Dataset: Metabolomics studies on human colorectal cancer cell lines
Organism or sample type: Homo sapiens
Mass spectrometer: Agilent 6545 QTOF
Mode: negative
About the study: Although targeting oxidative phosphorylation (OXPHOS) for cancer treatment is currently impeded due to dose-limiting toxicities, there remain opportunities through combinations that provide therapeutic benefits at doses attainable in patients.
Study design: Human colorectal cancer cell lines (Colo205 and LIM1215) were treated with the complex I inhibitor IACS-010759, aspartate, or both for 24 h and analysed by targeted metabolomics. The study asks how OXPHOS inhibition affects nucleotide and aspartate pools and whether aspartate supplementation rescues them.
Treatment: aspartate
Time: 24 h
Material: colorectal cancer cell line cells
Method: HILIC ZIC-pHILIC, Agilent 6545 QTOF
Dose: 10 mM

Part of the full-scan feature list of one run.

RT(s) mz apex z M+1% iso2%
125 342.025 1.1e4 - - -
126 417.073 1.4e6 1 17 3
126 435.085 2.6e5 1 24 5
126 234.004 1.9e5 1 14 2
126 234.023 1.0e5 - - -
126 416.089 8.3e4 - - -
126 329.092 8.2e4 1 21 -
126 190.014 7.9e4 - - -
126 373.082 7.6e4 1 23 -
126 434.100 6.6e4 - - -
126 616.064 5.5e4 - - -
126 326.030 5.5e4 1 17 -
126 389.076 5.3e4 1 21 -
126 799.133 5.3e4 1 49 15
126 146.025 5.2e4 1 13 -
126 433.066 5.1e4 - - -
126 329.113 4.0e4 1 20 -
126 817.145 3.9e4 - - -
126 190.031 3.8e4 1 12 -
126 708.094 3.5e4 2 49 -
126 391.095 3.4e4 - - -
126 634.075 3.2e4 1 61 -
126 326.050 3.2e4 1 18 -
126 717.102 2.7e4 - - -
126 508.063 2.6e4 2 47 -
126 389.098 2.6e4 - - -
126 433.090 2.5e4 - - -
126 146.040 2.4e4 - - -
126 617.083 2.2e4 - - -
126 517.069 2.0e4 - - -
126 407.090 1.9e4 - - -
126 372.099 1.9e4 - - -
126 347.103 1.9e4 - - -
126 599.100 1.9e4 - - -
126 138.020 1.9e4 - - -
126 451.077 1.7e4 - - -
126 233.020 1.7e4 - - -
126 599.152 1.6e4 1 34 -
126 652.086 1.6e4 - - -
126 477.733 1.5e4 - - -
126 617.165 1.5e4 - - -
126 1016.134 1.5e4 1 83 -
126 507.563 1.5e4 - - -
126 164.035 1.5e4 - - -
126 344.042 1.4e4 - - -
126 189.031 1.4e4 - - -
126 608.605 1.3e4 - - -
126 390.107 1.3e4 - - -
126 835.157 1.2e4 1 52 -
126 547.081 1.2e4 - - -
126 508.109 1.2e4 - - -
126 298.035 1.2e4 - - -
126 325.046 1.1e4 - - -
126 538.091 1.1e4 - - -
126 206.009 1.0e4 - - -
126 405.074 1.0e4 - - -
126 451.101 1.0e4 - - -
126 408.083 1.0e4 - - -
126 526.077 1.0e4 - - -
126 653.081 9.9e3 - - -
126 687.122 9.8e3 - - -
127 252.998 3.2e4 1 13 -
127 208.025 1.1e4 - - -
128 252.015 1.3e5 1 23 4
128 252.034 6.7e4 - - -
128 235.025 1.1e4 1 20 -
128 251.031 1.0e4 - - -
136 416.111 1.0e4 - - -
166 417.096 2.7e4 - - -
176 131.013 1.3e4 - - -
178 352.076 1.1e4 - - -
181 86.011 1.0e4 - - -
186 778.512 3.9e4 - - -
186 904.618 1.3e4 1 54 -
188 888.609 2.2e4 - - -
190 779.516 1.7e4 - - -
193 865.498 1.1e4 1 57 -
193 911.561 9.9e3 1 57 -
193 887.563 6.0e4 1 46 30
193 745.499 1.7e4 - - -
194 863.564 1.3e5 - - -
194 835.533 8.6e4 1 51 18
194 885.548 8.3e4 1 49 -
194 473.306 6.5e4 - - -
194 883.532 2.3e4 - - -
194 807.500 1.4e4 - - -
194 465.303 1.0e4 1 33 -
195 473.281 1.3e5 1 29 6
195 861.548 7.0e4 1 49 -
195 833.518 3.3e4 1 77 -
195 761.518 2.3e4 - - -
195 773.533 4.8e4 1 75 -
195 747.516 3.4e4 - - -
195 786.527 2.4e4 1 54 -
195 655.420 1.6e4 - - -
196 864.567 6.3e4 1 31 -
196 884.535 1.3e4 - - -
196 859.532 1.2e4 - - -
196 814.557 1.0e4 1 46 -
197 788.543 8.0e4 1 44 -
197 760.513 5.0e4 - - -
197 915.595 1.4e4 1 61 27
197 842.584 1.0e4 - - -
197 699.501 1.0e4 - - -
198 473.399 3.2e4 1 38 -
198 772.528 2.0e4 - - -
198 745.549 1.2e4 - - -
199 748.525 4.6e4 - - -
199 563.550 1.7e4 1 48 13
199 530.464 1.1e4 1 21 -
199 253.235 1.3e4 - - -
199 535.518 1.3e4 - - -
199 495.244 1.0e4 - - -
200 646.613 5.7e4 1 45 -
200 536.505 4.9e4 1 38 -
200 253.216 3.0e4 - - -
200 339.221 1.9e4 1 27 -
200 762.520 1.1e4 - - -
201 281.247 8.1e4 1 21 -
201 742.537 4.2e4 - - -
201 339.198 3.8e4 - - -
201 746.513 3.7e4 - - -
201 529.461 2.6e4 - - -
201 742.567 2.4e4 - - -
201 790.539 2.2e4 1 47 -
201 716.552 2.1e4 1 44 12
201 749.530 2.0e4 - - -
201 844.573 1.0e4 1 53 -
201 722.510 2.0e4 1 43 -
201 741.584 1.1e4 - - -
201 727.543 1.1e4 1 54 -
202 281.267 3.9e4 1 22 -
202 716.520 3.8e4 1 41 13
202 325.204 3.0e4 - - -
202 804.573 2.1e4 1 50 -
202 648.626 1.8e4 1 44 15
202 715.567 1.6e4 - - -
202 714.503 1.6e4 1 51 -
202 776.549 1.2e4 1 43 -
202 795.553 1.2e4 1 38 -
202 714.540 1.1e4 - - -
203 778.556 3.1e4 1 47 -
203 750.537 1.4e4 1 39 -
203 820.570 1.7e5 1 47 14
203 846.585 1.1e5 1 52 21
203 818.554 7.1e4 1 62 -
203 311.187 3.0e4 - - -
203 283.282 2.0e4 1 21 -
203 700.525 1.8e4 1 50 -
203 265.166 1.3e4 1 19 -
204 325.183 6.1e4 1 21 7
204 806.588 4.8e4 1 48 -
204 766.533 3.3e4 1 46 21
204 743.541 2.1e4 - - -
204 720.495 1.3e4 - - -
205 792.540 8.7e4 1 46 -
205 744.552 2.4e4 - - -
205 832.602 2.0e4 1 57 -
205 780.570 1.5e4 - - -
205 297.172 1.1e4 - - -
205 297.152 2.2e4 - - -
206 311.168 6.5e4 1 20 -
206 265.147 2.4e4 - - -
207 283.263 4.1e4 - - -
207 255.251 2.4e4 - - -
207 726.542 1.6e4 - - -
209 256.235 1.0e4 - - -
211 255.232 4.8e4 - - -
211 323.149 2.0e4 - - -
211 361.258 1.2e4 - - -
211 323.171 1.0e4 - - -
214 279.159 1.0e4 - - -
215 295.154 2.0e4 1 19 -
215 873.667 9.8e3 - - -
216 221.154 1.8e4 1 16 -
216 267.160 1.3e4 - - -
216 763.559 3.8e4 - - -
217 309.190 3.3e4 - - -
217 235.169 1.0e4 - - -
218 293.175 1.3e5 1 20 9
218 309.170 6.7e4 1 19 -
218 293.196 6.6e4 1 18 -
219 764.547 2.4e4 - - -
219 230.986 1.3e4 - - -
221 417.095 1.5e4 - - -
222 716.552 1.6e4 - - -
226 716.552 1.5e4 - - -
231 417.096 1.5e4 - - -
247 242.176 5.9e4 1 16 -
247 242.194 2.8e4 1 18 -
258 444.972 1.0e4 - - -
262 981.995 9.0e5 - - -
262 228.160 2.0e4 1 20 -
262 417.096 1.6e4 - - -
262 342.163 1.5e4 - - -
263 120.040 1.4e4 - - -
264 982.998 1.6e5 - - -
264 341.181 3.3e4 1 21 -
264 235.170 2.9e4 1 17 -
264 297.171 2.3e5 1 17 3
